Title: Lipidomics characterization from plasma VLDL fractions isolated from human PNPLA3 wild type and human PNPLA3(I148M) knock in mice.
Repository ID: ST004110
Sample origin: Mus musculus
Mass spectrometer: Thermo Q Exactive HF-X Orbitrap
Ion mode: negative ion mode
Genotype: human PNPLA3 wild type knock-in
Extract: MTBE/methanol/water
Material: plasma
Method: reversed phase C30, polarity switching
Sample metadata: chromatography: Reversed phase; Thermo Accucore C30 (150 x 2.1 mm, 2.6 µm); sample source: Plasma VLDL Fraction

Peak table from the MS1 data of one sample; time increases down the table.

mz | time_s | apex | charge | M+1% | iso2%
301.1154 | 972 | 9.6e4 | - | - | -
245.9890 | 972 | 9.2e4 | - | - | -
209.1543 | 972 | 9.0e4 | - | - | -
290.1195 | 973 | 9.8e4 | - | - | -
709.6475 | 973 | 9.5e4 | - | - | -
248.8271 | 973 | 9.0e4 | - | - | -
235.9193 | 973 | 7.9e4 | - | - | -
301.5259 | 973 | 6.7e4 | - | - | -
213.0991 | 973 | 5.7e4 | - | - | -
306.9195 | 974 | 8.2e4 | - | - | -
439.8891 | 974 | 5.2e4 | - | - | -
756.9452 | 974 | 1.1e5 | - | - | -
287.0696 | 974 | 7.9e4 | - | - | -
250.1599 | 976 | 8.3e4 | - | - | -
315.0820 | 976 | 7.3e4 | - | - | -
411.3849 | 976 | 5.8e4 | - | - | -
656.8857 | 976 | 5.4e4 | - | - | -
249.9637 | 977 | 1.5e5 | - | - | -
534.9309 | 977 | 7.7e4 | - | - | -
203.0599 | 977 | 5.8e4 | - | - | -
446.9062 | 978 | 1.6e5 | - | - | -
285.9090 | 978 | 1.0e5 | - | - | -
372.1273 | 978 | 8.9e4 | - | - | -
237.0756 | 979 | 1.0e5 | - | - | -
840.9445 | 979 | 8.7e4 | - | - | -
239.9028 | 979 | 7.1e4 | - | - | -
212.9649 | 979 | 7.0e4 | - | - | -
311.1692 | 981 | 1.1e5 | - | - | -
249.1199 | 981 | 8.6e4 | - | - | -
218.0781 | 982 | 6.7e4 | - | - | -
512.4768 | 982 | 5.7e4 | - | - | -
514.8938 | 983 | 1.3e5 | - | - | -
304.9144 | 983 | 1.1e5 | - | - | -
814.6019 | 984 | 1.2e5 | - | - | -
550.9450 | 984 | 1.0e5 | - | - | -
582.8818 | 984 | 9.2e4 | - | - | -
355.0872 | 984 | 9.0e4 | - | - | -
537.5259 | 984 | 6.8e4 | - | - | -
525.4902 | 985 | 8.3e4 | - | - | -
300.0815 | 985 | 7.8e4 | - | - | -
642.8078 | 985 | 7.8e4 | - | - | -
232.9318 | 986 | 1.3e5 | - | - | -
249.1177 | 986 | 1.1e5 | - | - | -
652.8292 | 986 | 7.1e4 | - | - | -
702.5883 | 986 | 5.3e4 | - | - | -
1029.8730 | 987 | 7.7e4 | - | - | -
640.8105 | 987 | 6.5e4 | - | - | -
552.9422 | 987 | 5.9e4 | - | - | -
453.4319 | 988 | 2.0e5 | - | - | -
369.1032 | 988 | 1.1e5 | - | - | -
393.9435 | 988 | 5.6e4 | - | - | -
287.0696 | 989 | 8.3e4 | - | - | -
317.9652 | 989 | 7.1e4 | - | - | -
582.9087 | 989 | 9.9e4 | - | - | -
264.9345 | 989 | 7.2e4 | - | - | -
253.0894 | 989 | 5.7e4 | - | - | -
542.8548 | 989 | 5.0e4 | - | - | -
411.3846 | 989 | 4.8e4 | - | - | -
250.1597 | 990 | 8.0e4 | - | - | -
278.1110 | 991 | 8.7e4 | - | - | -
455.4111 | 991 | 8.3e4 | - | - | -
249.1183 | 992 | 1.2e5 | - | - | -
484.4462 | 992 | 5.9e4 | - | - | -
497.4587 | 993 | 8.1e4 | - | - | -
582.8821 | 993 | 6.5e4 | - | - | -
399.9600 | 994 | 9.3e4 | - | - | -
301.1153 | 994 | 9.3e4 | - | - | -
248.8265 | 994 | 8.4e4 | - | - | -
306.9195 | 994 | 7.7e4 | - | - | -
920.9520 | 994 | 7.3e4 | - | - | -
357.1148 | 995 | 1.0e5 | - | - | -
500.9063 | 995 | 9.7e4 | - | - | -
288.9368 | 995 | 8.6e4 | - | - | -
239.9029 | 995 | 8.4e4 | - | - | -
231.0487 | 995 | 7.4e4 | - | - | -
458.8948 | 995 | 6.3e4 | - | - | -
313.0466 | 996 | 6.9e4 | - | - | -
611.5618 | 996 | 6.4e4 | - | - | -
590.8984 | 996 | 6.0e4 | - | - | -
1029.8755 | 997 | 6.6e4 | - | - | -
224.9459 | 998 | 1.5e5 | - | - | -
731.6226 | 998 | 8.5e4 | - | - | -
247.7948 | 998 | 7.1e4 | - | - | -
421.9423 | 998 | 6.9e4 | - | - | -
248.8305 | 999 | 1.0e5 | - | - | -
425.4006 | 999 | 8.0e4 | - | - | -
396.8914 | 999 | 7.8e4 | - | - | -
249.0097 | 1000 | 1.8e5 | - | - | -
554.8736 | 1000 | 1.1e5 | - | - | -
709.6478 | 1000 | 9.4e4 | - | - | -
209.1542 | 1000 | 6.9e4 | - | - | -
840.9457 | 1001 | 9.6e4 | - | - | -
584.5330 | 1001 | 9.4e4 | - | - | -
762.6027 | 1001 | 8.0e4 | - | - | -
468.4511 | 1001 | 7.4e4 | - | - | -
342.0533 | 1001 | 5.4e4 | - | - | -
471.9433 | 1002 | 9.1e4 | - | - | -
411.3848 | 1002 | 7.4e4 | - | - | -
500.4395 | 1002 | 7.4e4 | - | - | -
540.5094 | 1002 | 5.3e4 | - | - | -
652.8289 | 1003 | 9.6e4 | - | - | -
482.4666 | 1003 | 8.9e4 | - | - | -
339.9046 | 1003 | 6.7e4 | - | - | -
208.0493 | 1003 | 6.0e4 | - | - | -
467.9483 | 1003 | 5.4e4 | - | - | -
353.9549 | 1004 | 1.1e5 | - | - | -
736.5856 | 1004 | 8.3e4 | - | - | -
472.9359 | 1004 | 6.7e4 | - | - | -
362.9414 | 1005 | 8.7e4 | - | - | -
793.6292 | 1005 | 6.1e4 | - | - | -
513.4522 | 1006 | 9.2e4 | - | - | -
278.1111 | 1006 | 8.2e4 | - | - | -
567.5369 | 1006 | 7.6e4 | - | - | -
285.9093 | 1008 | 1.0e5 | - | - | -
455.1518 | 1008 | 8.6e4 | - | - | -
273.1205 | 1008 | 7.7e4 | - | - | -
457.1668 | 1008 | 5.4e4 | - | - | -
357.1531 | 1009 | 9.2e4 | - | - | -
247.7950 | 1009 | 8.5e4 | - | - | -
250.1601 | 1009 | 8.4e4 | - | - | -
616.8712 | 1009 | 7.0e4 | - | - | -
582.8827 | 1009 | 6.2e4 | - | - | -
634.8806 | 1009 | 5.9e4 | - | - | -
236.1057 | 1009 | 5.7e4 | - | - | -
248.8264 | 1010 | 9.3e4 | - | - | -
536.8639 | 1010 | 8.2e4 | - | - | -
396.8916 | 1010 | 7.1e4 | - | - | -
496.4830 | 1010 | 6.2e4 | - | - | -
455.4116 | 1010 | 6.1e4 | - | - | -
212.9880 | 1010 | 5.7e4 | - | - | -
249.2137 | 1011 | 1.4e5 | - | - | -
325.1845 | 1011 | 9.9e4 | - | - | -
560.8765 | 1011 | 8.5e4 | - | - | -
525.4904 | 1011 | 8.9e4 | - | - | -
249.9639 | 1012 | 1.8e5 | - | - | -
249.0234 | 1012 | 1.5e5 | - | - | -
500.9069 | 1012 | 7.8e4 | - | - | -
484.4466 | 1012 | 4.9e4 | - | - | -
230.0976 | 1013 | 7.4e4 | - | - | -
304.1268 | 1013 | 5.6e4 | - | - | -
227.0282 | 1014 | 8.2e4 | - | - | -
455.1523 | 1014 | 7.3e4 | - | - | -
428.1014 | 1014 | 5.1e4 | - | - | -
399.9603 | 1015 | 6.4e4 | - | - | -
231.1102 | 1016 | 9.5e4 | - | - | -
218.0781 | 1016 | 9.2e4 | - | - | -
288.9363 | 1016 | 8.1e4 | - | - | -
471.9433 | 1016 | 7.6e4 | - | - | -
709.6476 | 1016 | 7.4e4 | - | - | -
239.0671 | 1016 | 5.8e4 | - | - | -
550.9452 | 1017 | 1.0e5 | - | - | -
245.9891 | 1017 | 9.5e4 | - | - | -
514.9212 | 1017 | 5.7e4 | - | - | -
262.9897 | 1019 | 7.0e4 | - | - | -
235.9192 | 1019 | 6.0e4 | - | - | -
857.6768 | 1019 | 1.2e5 | - | - | -
468.4513 | 1019 | 1.0e5 | - | - | -
287.0696 | 1019 | 9.6e4 | - | - | -
339.9046 | 1019 | 8.4e4 | - | - | -
497.4396 | 1019 | 5.8e4 | - | - | -
371.9019 | 1020 | 1.0e5 | - | - | -
497.4588 | 1020 | 9.0e4 | - | - | -
610.8428 | 1020 | 7.6e4 | - | - | -
301.5253 | 1020 | 6.6e4 | - | - | -
536.9295 | 1021 | 1.2e5 | - | - | -
701.5855 | 1021 | 1.0e5 | - | - | -
317.9657 | 1021 | 7.3e4 | - | - | -
248.8278 | 1022 | 8.5e4 | - | - | -
239.9029 | 1022 | 7.7e4 | - | - | -
538.9266 | 1023 | 1.1e5 | - | - | -
560.8762 | 1023 | 7.7e4 | - | - | -
259.9361 | 1024 | 1.3e5 | - | - | -
230.0415 | 1024 | 8.2e4 | - | - | -
455.4113 | 1024 | 7.7e4 | - | - | -
352.8546 | 1026 | 2.1e5 | - | - | -
557.8348 | 1026 | 2.0e5 | - | - | -
840.9449 | 1026 | 6.8e4 | - | - | -
249.9639 | 1027 | 1.9e5 | - | - | -
236.9298 | 1027 | 1.3e5 | - | - | -
703.5926 | 1027 | 9.7e4 | - | - | -
284.9431 | 1027 | 8.0e4 | - | - | -
602.8537 | 1027 | 6.9e4 | - | - | -
616.8704 | 1027 | 6.1e4 | - | - | -
349.8750 | 1027 | 5.5e4 | - | - | -
568.8931 | 1028 | 9.7e4 | - | - | -
761.6397 | 1028 | 9.6e4 | - | - | -
203.0601 | 1028 | 7.2e4 | - | - | -
218.0781 | 1028 | 6.9e4 | - | - | -
362.8761 | 1028 | 1.3e5 | - | - | -
658.8196 | 1028 | 7.8e4 | - | - | -
356.9013 | 1029 | 1.1e5 | - | - | -
300.0817 | 1029 | 9.6e4 | - | - | -
458.8943 | 1029 | 7.7e4 | - | - | -
731.6211 | 1030 | 7.6e4 | - | - | -
208.0726 | 1030 | 7.5e4 | - | - | -
482.9577 | 1030 | 7.2e4 | - | - | -
266.9100 | 1030 | 7.1e4 | - | - | -
411.3852 | 1030 | 6.0e4 | - | - | -
224.9410 | 1031 | 1.5e5 | - | - | -
231.0488 | 1031 | 9.9e4 | - | - | -
